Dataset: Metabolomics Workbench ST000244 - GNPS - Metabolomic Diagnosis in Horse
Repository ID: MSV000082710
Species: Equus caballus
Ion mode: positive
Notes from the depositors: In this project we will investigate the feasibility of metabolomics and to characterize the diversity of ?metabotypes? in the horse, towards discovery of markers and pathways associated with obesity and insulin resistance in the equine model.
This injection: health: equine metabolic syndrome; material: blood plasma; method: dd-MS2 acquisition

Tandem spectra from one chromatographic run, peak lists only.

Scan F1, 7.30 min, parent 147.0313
[64.9282, 9]
[84.9605, 2]
[88.9533, 3]
[97.0085, 9]
[100.0764, 1]
[105.9547, 1]
[122.0198, 10]
[123.0234, 3]
[123.9650, 40]
[124.0155, 100]
[142.0260, 26]
[147.0317, 4]

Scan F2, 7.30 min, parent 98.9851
[56.9658, 81]
[60.9560, 4]
[72.9381, 5]
[79.0188, 14]
[87.0049, 33]
[88.0240, 22]
[98.9850, 100]

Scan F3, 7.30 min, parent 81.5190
[52.9774, 3]
[56.9658, 100]
[71.0301, 34]

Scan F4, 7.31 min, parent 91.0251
[56.9658, 100]
[63.0902, 2]
[79.0188, 7]
[88.0238, 7]

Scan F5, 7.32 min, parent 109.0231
[72.9380, 5]
[77.9996, 3]
[86.0073, 9]
[87.0049, 100]
[90.9485, 1]
[95.0125, 3]
[96.0101, 31]
[105.0154, 1]

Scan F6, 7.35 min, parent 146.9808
[64.9283, 6]
[84.9606, 2]
[88.9534, 3]
[97.0084, 10]
[105.9544, 2]
[120.0241, 2]
[122.0201, 7]
[123.0236, 4]
[123.9650, 38]
[124.0156, 100]
[125.0189, 1]
[142.0260, 25]
[146.9813, 2]

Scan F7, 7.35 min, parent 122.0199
[56.9656, 64]
[61.0079, 1]
[70.0132, 10]
[74.9761, 1]
[79.0185, 100]
[88.0237, 88]
[97.0289, 3]

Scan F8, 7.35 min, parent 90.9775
[56.9657, 100]
[58.5053, 8]
[63.6650, 1]
[67.5107, 40]
[76.5159, 52]
[77.4112, 2]
[79.0187, 6]
[85.5211, 4]
[88.0238, 8]

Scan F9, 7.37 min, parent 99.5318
[56.9657, 100]
[57.0454, 4]
[72.9376, 4]
[79.0186, 20]
[87.0049, 25]
[88.0045, 4]
[88.0238, 32]
[96.0097, 5]

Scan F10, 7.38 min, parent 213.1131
[55.9658, 4]
[74.0609, 6]
[84.9603, 25]
[88.9532, 19]
[102.9708, 5]
[131.9300, 17]
[149.9403, 71]
[154.9414, 6]
[167.9511, 6]
[172.9529, 17]
[172.9769, 5]
[190.9626, 7]
[213.1130, 100]

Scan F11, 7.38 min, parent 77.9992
[51.4169, 2]
[56.9656, 100]
[58.5052, 3]
[60.0452, 16]
[61.0406, 2]
[67.5107, 24]
[76.3131, 2]

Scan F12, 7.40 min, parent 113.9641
[62.0245, 3]
[67.0552, 2]
[68.0504, 2]
[69.0708, 3]
[71.0300, 100]
[72.9380, 18]
[73.0477, 2]
[80.0352, 45]
[89.0406, 3]
[90.9485, 11]
[91.0582, 8]
[95.0863, 8]
[100.0252, 3]
[108.9589, 4]

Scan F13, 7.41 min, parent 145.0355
[56.9655, 1]
[62.9297, 5]
[78.9974, 1]
[80.9932, 1]
[81.0149, 3]
[84.9601, 21]
[90.0200, 4]
[97.0078, 9]
[99.0033, 1]
[102.9704, 5]
[104.0085, 1]
[120.9809, 2]
[121.9661, 22]
[122.0191, 100]
[123.0230, 1]
[145.0349, 2]

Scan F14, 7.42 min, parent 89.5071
[56.9655, 100]
[72.0812, 3]
[74.9759, 2]
[79.0183, 9]
[87.0044, 2]

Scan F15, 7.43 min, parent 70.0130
[51.4317, 20]
[56.8932, 20]
[56.9654, 100]
[67.1822, 24]

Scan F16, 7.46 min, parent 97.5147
[56.0502, 16]
[56.9655, 100]
[72.9375, 20]
[87.0043, 88]
[90.9479, 5]
[96.0094, 37]

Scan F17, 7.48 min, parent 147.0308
[64.9280, 8]
[84.9602, 2]
[88.9530, 3]
[97.0080, 8]
[104.9082, 1]
[122.0195, 8]
[123.0229, 2]
[123.9646, 32]
[124.0151, 100]
[125.0184, 2]
[130.0502, 1]
[142.0255, 28]
[147.0308, 4]

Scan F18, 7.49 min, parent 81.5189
[54.0345, 2]
[56.9656, 100]
[71.0298, 37]
[77.9564, 2]

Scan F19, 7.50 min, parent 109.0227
[72.9377, 4]
[77.9991, 3]
[86.0069, 9]
[87.0046, 100]
[90.9481, 2]
[95.0121, 3]
[96.0098, 33]
[105.0151, 1]

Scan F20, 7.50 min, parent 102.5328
[56.9656, 100]
[61.0404, 3]
[77.0175, 1]
[79.0185, 22]
[88.0237, 41]
[97.0290, 5]

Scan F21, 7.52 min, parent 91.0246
[56.9656, 100]
[66.8920, 2]
[73.9680, 2]
[74.9757, 2]
[79.0184, 7]
[88.0239, 4]

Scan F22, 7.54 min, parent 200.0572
[55.9352, 29]
[56.9655, 6]
[57.0705, 5]
[70.9586, 2]
[72.9378, 5]
[73.9456, 2]
[84.9605, 1]
[88.9689, 14]
[90.9481, 5]
[98.9761, 1]
[106.9795, 2]
[107.0496, 4]
[107.9507, 7]
[108.9585, 1]
[113.9639, 5]
[114.9717, 31]
[116.9857, 1]
[125.0024, 2]
[125.9612, 14]
[128.9508, 80]
[131.9745, 5]
[135.9454, 30]
[146.9612, 100]
[147.9626, 2]
[153.9559, 50]
[155.9746, 9]
[156.9824, 2]
[158.9612, 16]
[159.9697, 2]
[169.9779, 2]
[176.0702, 6]
[176.9700, 6]
[176.9808, 10]
[177.9565, 7]
[190.9862, 2]
[194.9910, 7]

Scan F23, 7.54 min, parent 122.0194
[56.9656, 57]
[61.0079, 1]
[70.0132, 12]
[79.0184, 100]
[88.0236, 67]
[97.0288, 2]

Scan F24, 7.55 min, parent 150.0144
[73.0658, 4]
[86.9936, 5]
[87.0048, 35]
[96.0102, 12]
[97.0084, 6]
[99.0038, 36]
[100.0251, 18]
[104.9909, 3]
[105.0039, 16]
[107.9514, 3]
[113.9641, 4]
[118.0357, 17]
[121.0291, 3]
[121.0649, 5]
[122.0197, 100]
[123.0149, 4]
[125.9615, 7]
[128.0196, 43]
[130.9662, 5]
[131.9748, 6]
[132.0044, 4]
[132.0443, 6]
[146.0303, 19]
[150.0144, 100]

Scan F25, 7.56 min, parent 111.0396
[56.9657, 26]
[72.9379, 3]
[77.0134, 3]
[77.9995, 2]
[79.0187, 16]
[86.0186, 2]
[87.0048, 100]
[88.0049, 7]
[88.0240, 21]
[90.9483, 2]
[96.0099, 28]
[97.0100, 14]
[98.0080, 3]

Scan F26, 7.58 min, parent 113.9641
[60.9585, 2]
[62.0246, 3]
[68.0502, 2]
[69.0706, 3]
[71.0298, 100]
[72.9378, 14]
[73.0475, 2]
[80.0350, 65]
[89.0404, 2]
[90.0201, 2]
[90.9482, 12]
[91.0015, 2]
[91.0580, 9]
[99.0067, 2]
[100.0249, 3]
[108.9586, 3]

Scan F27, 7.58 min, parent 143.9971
[56.9656, 24]
[62.9298, 3]
[70.0132, 7]
[72.0815, 1]
[78.9976, 1]
[79.0185, 84]
[81.0148, 2]
[84.9603, 39]
[88.0237, 100]
[89.0216, 1]
[90.0201, 2]
[97.0081, 7]
[97.0289, 10]
[102.9707, 9]
[104.0092, 1]
[120.0238, 4]
[120.9811, 5]
[121.9663, 17]
[122.0194, 72]

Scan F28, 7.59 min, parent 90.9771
[56.9656, 100]
[57.8983, 2]
[79.0182, 3]
[88.0237, 14]

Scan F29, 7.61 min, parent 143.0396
[56.9656, 21]
[61.0079, 1]
[70.0132, 7]
[79.0185, 78]
[84.9603, 27]
[88.0237, 100]
[97.0080, 1]
[97.0288, 8]
[102.9706, 7]
[120.0238, 5]
[120.9810, 3]

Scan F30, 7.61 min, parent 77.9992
[56.9656, 100]
[59.7808, 5]
[60.0452, 45]
[67.5105, 35]

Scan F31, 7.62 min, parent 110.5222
[56.9656, 12]
[72.9377, 6]
[77.9992, 4]
[79.0184, 8]
[87.0046, 100]
[88.0235, 11]
[90.9481, 1]
[93.0047, 1]
[96.0098, 32]
[97.0100, 8]
[106.0151, 1]

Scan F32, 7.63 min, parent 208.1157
[84.9603, 6]
[119.0717, 5]
[134.0933, 3]
[147.0663, 69]
[147.0993, 12]
[148.0706, 5]
[162.1105, 8]
[163.0944, 1]
[172.0728, 1]
[173.0786, 2]
[191.0894, 100]
[192.0936, 8]

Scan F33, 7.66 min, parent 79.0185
[53.0650, 2]
[56.1217, 2]
[56.9656, 100]
[58.5307, 2]
[60.0451, 9]
[61.0404, 5]
[67.1216, 2]
[67.2865, 2]
[67.5106, 34]
[76.5159, 48]
[79.0183, 3]

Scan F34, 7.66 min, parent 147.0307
[64.9280, 5]
[84.9600, 2]
[88.9529, 3]
[92.0185, 1]
[97.0078, 9]
[99.0035, 1]
[102.9896, 1]
[118.0650, 4]
[119.0714, 3]
[122.0194, 8]
[123.0226, 2]
[123.9644, 24]
[124.0150, 100]
[125.0183, 2]
[142.0254, 25]
[147.0305, 4]

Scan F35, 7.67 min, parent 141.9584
[56.9655, 17]
[70.0131, 7]
[79.0184, 72]
[88.0236, 100]
[97.0078, 1]
[97.0288, 10]
[113.9639, 1]
[120.0236, 5]
[131.9740, 1]

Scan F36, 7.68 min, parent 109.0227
[72.9379, 4]
[77.9995, 3]
[86.0071, 9]
[87.0047, 100]
[90.9485, 2]
[95.0123, 2]
[96.0099, 29]

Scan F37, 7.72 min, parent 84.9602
[56.0504, 78]
[56.9657, 100]
[68.0252, 14]
[69.0344, 10]
[84.9602, 61]

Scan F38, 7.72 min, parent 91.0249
[56.9657, 100]
[58.5052, 2]
[67.5107, 34]
[76.5160, 49]
[79.0188, 3]
[85.5212, 12]
[88.0238, 14]

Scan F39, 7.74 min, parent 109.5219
[72.9378, 4]
[77.9994, 5]
[86.0071, 6]
[87.0047, 100]
[90.9482, 2]
[95.0122, 1]
[96.0099, 32]

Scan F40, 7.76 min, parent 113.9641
[62.0246, 4]
[68.0503, 2]
[69.0706, 4]
[71.0299, 100]
[72.9379, 10]
[73.0476, 2]
[80.0351, 50]
[89.0403, 2]
[90.9484, 9]
[91.0017, 2]
[91.0580, 8]
[100.0249, 4]
[108.9588, 2]
